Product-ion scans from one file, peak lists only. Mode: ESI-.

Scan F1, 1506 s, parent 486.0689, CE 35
312.9601 100
268.9643 42
314.0170 1

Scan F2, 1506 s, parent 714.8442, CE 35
578.8672 100
442.8930 51
510.8805 38
646.8544 36
306.9187 12
646.7813 10
374.9053 9
646.6942 8
279.2317 8
647.0784 7
579.8688 6
579.1673 6
646.9855 5
548.9187 4
452.9216 4
238.9305 4
647.8597 3
578.7856 3
578.7012 3
316.9452 2
588.8939 2
579.0959 1
367.1567 1
442.7959 1
579.7931 1

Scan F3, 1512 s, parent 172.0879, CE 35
156.0223 100
156.9583 68

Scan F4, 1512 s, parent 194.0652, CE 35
149.9663 100
151.0946 2
150.9610 1

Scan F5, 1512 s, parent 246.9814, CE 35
180.9196 100
130.9468 16

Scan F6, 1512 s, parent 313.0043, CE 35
269.0019 100
270.0428 1

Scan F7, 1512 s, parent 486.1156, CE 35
312.9393 100
268.9631 40
313.9436 1

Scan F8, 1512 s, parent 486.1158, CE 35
312.9551 100
268.9927 41
313.9357 1
313.9190 1

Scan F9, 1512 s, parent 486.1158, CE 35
312.9363 100
268.9479 41
313.9162 1
313.9416 1

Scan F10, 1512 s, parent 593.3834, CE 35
465.3236 100
479.3406 50
369.1484 27
466.3272 22
575.3699 14
351.1361 11
480.3449 10
443.3388 8
241.0895 7
525.3506 7
493.3567 7
241.2373 7
456.8857 6
462.3258 6
526.0760 5
391.3169 4
370.1522 4
383.0204 3
167.0450 3
383.1646 3
388.8929 2
526.3535 2
547.3336 2

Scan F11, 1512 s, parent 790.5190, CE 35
745.5195 100
418.2117 39
746.5222 36
722.7087 16
710.5512 13
654.7223 11
723.4948 11
654.8065 7
711.5512 6
722.7930 6
655.1007 5
419.2141 5
654.8917 4
461.2933 4
586.7324 4
653.9626 3
518.9134 3
518.7466 2
723.0717 2
462.2959 1

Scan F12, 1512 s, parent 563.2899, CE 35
563.2886 100
426.9215 31
477.1792 29
494.7420 29
427.1334 18
516.8868 11
495.8377 10
299.0799 10
478.8470 8
517.8891 7
494.9111 6
478.1840 6
437.1608 6
495.7406 6
211.0275 5
343.1060 5
219.1748 5
494.8279 5
427.8506 4
495.7819 4
426.7563 3
426.8316 3
290.9485 2
495.0325 2
426.8071 2
428.1353 2
494.7929 1
494.9066 1
495.2253 1
427.9099 1
495.1649 1

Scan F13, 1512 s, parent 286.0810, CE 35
112.9852 100
241.1455 48
207.0659 17
218.8737 11
226.1343 5
92.9273 3
239.2376 2
205.0866 1

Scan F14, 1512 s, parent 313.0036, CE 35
268.9433 100

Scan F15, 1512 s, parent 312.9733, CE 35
268.9440 100
268.9485 14

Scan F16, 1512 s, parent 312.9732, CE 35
268.9307 100
268.9260 18

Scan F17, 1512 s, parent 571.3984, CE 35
443.3386 100
457.3555 22
444.3423 19
435.1824 14
347.1634 10
434.8988 10
502.8918 6
219.1043 6
241.2362 5
458.3586 4
436.1855 3
429.3219 3
298.9117 3
201.0919 3
471.3727 2
571.3995 2
348.1671 1
361.1803 1
503.1770 1
366.9056 1
430.3307 1
369.2047 1
255.2530 1

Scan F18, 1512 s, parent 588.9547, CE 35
452.9670 100
520.9603 40
316.9801 36
384.9737 19
248.9866 10
453.9699 6
452.8921 5
521.9643 2
521.1655 2
317.9834 1

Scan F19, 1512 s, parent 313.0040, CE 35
268.9749 100
268.9792 18
269.9443 2

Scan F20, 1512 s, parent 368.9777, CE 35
168.9890 100
218.9858 69
118.9922 4
196.9839 3
169.9923 2
219.9892 2

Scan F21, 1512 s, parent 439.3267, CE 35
439.3266 100
207.1578 27
230.0337 27
273.1754 26
371.2075 21
338.2548 19
323.2327 18
337.2482 16
282.1900 12
370.9663 12
339.2291 12
338.2586 12
303.0360 11
371.0308 11
296.2065 10
187.0240 9
395.3334 9
339.2612 9
375.2000 6
394.0038 5
372.0196 5
370.9935 5
209.0991 4
370.7798 4
377.4140 4
371.9184 4
313.2478 3
371.1608 2
409.2777 2
372.2052 2
376.2014 2
381.2628 2
324.2366 2
370.2116 2
313.0029 2
229.0759 2

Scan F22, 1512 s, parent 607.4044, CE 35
479.3444 100
451.3108 59
397.1862 45
493.3614 26
480.3482 23
550.2974 20
369.1525 15
195.0836 12
452.3146 10
379.1738 10
227.2246 8
540.2346 8
383.1693 8
457.3614 7
589.3906 7
494.3654 6
398.1897 6
429.3271 6
241.0934 4
397.0418 4
538.8548 4
465.3296 3
351.1403 3
269.1272 3
539.1525 3
538.8042 3
472.2408 3
539.3709 2
293.1891 2
241.2413 2
590.3955 2
470.8613 1
313.0047 1
255.2580 1
269.0108 1
540.3751 1

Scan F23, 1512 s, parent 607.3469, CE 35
479.2980 100
451.2670 52
397.1470 44
493.3139 25
480.3020 19
195.0628 13
369.1160 13
550.2447 12
589.3361 12
452.2704 10
379.1363 10
383.1315 8
457.3166 8
227.2007 7
539.3197 7
465.2817 6
494.3178 6
540.1820 6
429.2842 5
472.1946 4
398.1503 4
538.8031 3
241.0683 3
268.9822 3
293.1590 3
255.2319 1
312.9718 1
453.2085 1
269.1001 1

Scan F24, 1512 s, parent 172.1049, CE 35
156.0021 100
156.9632 67

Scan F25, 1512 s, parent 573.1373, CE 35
437.1611 100
504.7733 36
438.1648 17
504.8621 11
436.8799 11
505.1486 8
505.7708 8
436.7872 8
436.1487 5
369.1741 4
483.0529 3
444.3035 2
368.8895 2
505.1012 2
458.3209 2
368.8003 1
505.0612 1
427.2340 1

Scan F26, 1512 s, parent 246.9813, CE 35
180.9572 100
131.0855 8
130.8958 7

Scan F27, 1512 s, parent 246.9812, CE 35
180.9633 100
130.9537 4
131.0068 4

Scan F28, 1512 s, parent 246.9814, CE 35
180.9883 100
130.9842 19

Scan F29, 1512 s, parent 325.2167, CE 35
182.9630 100

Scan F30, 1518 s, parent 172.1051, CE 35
156.0222 100
156.9724 65
130.9808 1
158.0061 1

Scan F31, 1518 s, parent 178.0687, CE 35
133.9631 100
135.0571 2
135.0154 1

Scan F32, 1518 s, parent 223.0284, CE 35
206.9966 100
96.9598 47
223.0280 37
74.9904 17
163.0066 14
207.9965 10
212.8778 9
179.1436 8
143.0078 8
199.8505 7
179.9096 7
136.9908 7
164.0017 6
149.0090 5
143.0497 5
179.1073 5
177.0399 4
210.8824 3
179.0707 2
93.0008 2
142.9898 2
195.0998 2
180.0661 2
79.9568 2
178.9124 1
208.0373 1
144.0448 1
164.0347 1

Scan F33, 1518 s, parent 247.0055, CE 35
180.9352 100
131.0393 14
178.1250 1
179.0170 1
182.0214 1
181.9939 1

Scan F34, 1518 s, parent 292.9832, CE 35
96.9598 100
242.9859 47
205.1592 8
142.9920 6
249.1490 6
157.0110 6
224.9830 6
130.9918 6
213.0556 5
274.8804 4
249.1857 4
92.9951 4
193.1590 3
231.9703 3
226.0171 3
191.0721 3
213.0918 2
224.8876 1

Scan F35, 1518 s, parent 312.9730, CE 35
269.0059 100
269.9762 1

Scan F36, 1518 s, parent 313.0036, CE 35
268.9321 100
269.8742 1
269.9636 1

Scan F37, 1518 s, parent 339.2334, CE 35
183.0048 100
182.9657 84
184.0280 29
183.9369 21
198.0833 19

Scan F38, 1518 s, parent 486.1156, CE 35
312.9219 100
268.9604 43
313.9379 2
314.0180 1

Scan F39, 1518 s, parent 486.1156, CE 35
312.9280 100
268.9547 35
313.9369 1
314.0383 1

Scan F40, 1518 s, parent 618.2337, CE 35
550.2447 100
550.7606 24
551.2474 23
482.7919 11
551.0618 10
549.7604 9
482.7685 8
481.7750 5
481.8666 5
483.2031 4
551.1835 4
481.9552 4
493.2233 4
550.8560 4
383.1521 4
482.1891 3
425.1172 3
315.0484 3
346.7949 3
414.7815 3
346.8174 3
550.9383 3
549.8514 3
482.8614 2
493.1026 2
